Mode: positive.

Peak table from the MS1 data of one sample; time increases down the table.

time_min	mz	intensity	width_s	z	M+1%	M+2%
16.86	504.436	7.3e1	12	-	-	-
16.86	408.359	7.1e1	5	-	-	-
16.86	367.311	6.4e1	14	-	-	-
16.86	495.348	5.5e1	5	-	-	-
16.87	537.489	1.2e2	5	-	-	-
16.87	459.348	1.0e2	13	-	-	-
16.87	533.475	9.8e1	8	-	-	-
16.87	443.333	9.1e1	10	-	-	-
16.87	569.471	8.9e1	6	-	-	-
16.87	422.366	8.1e1	7	-	-	-
16.87	595.584	7.2e1	5	-	-	-
16.87	790.604	6.7e1	8	-	-	-
16.87	669.554	6.4e1	5	-	-	-
16.87	683.567	6.3e1	4	-	-	-
16.87	419.323	5.9e1	4	-	-	-
16.87	433.348	5.4e1	13	-	-	-
16.87	739.639	4.2e1	4	-	-	-
16.87	427.392	3.9e1	6	-	-	-
16.87	444.353	3.4e1	4	-	-	-
16.87	195.121	3.4e1	8	-	-	-
16.88	393.316	1.1e2	37	-	-	-
16.88	480.432	1.1e2	5	-	-	-
16.88	648.633	1.0e2	9	-	-	-
16.88	554.560	9.7e1	12	-	-	-
16.88	492.438	8.7e1	9	-	-	-
16.88	744.577	8.1e1	9	-	-	-
16.88	641.535	7.6e1	6	-	-	-
16.88	582.492	6.3e1	5	-	-	-
16.88	526.535	6.2e1	6	-	-	-
16.88	433.357	5.0e1	9	-	-	-
16.88	336.292	5.0e1	7	-	-	-
16.88	614.194	4.9e1	2	-	-	-
16.88	335.277	1.2e2	12	-	-	-
16.88	613.514	1.0e2	7	-	-	-
16.88	558.481	9.5e1	7	-	-	-
16.88	630.590	9.4e1	7	-	-	-
16.88	642.561	9.1e1	7	-	-	-
16.88	610.624	8.4e1	8	-	-	-
16.88	429.322	7.7e1	4	-	-	-
16.88	832.257	5.6e1	5	-	-	-
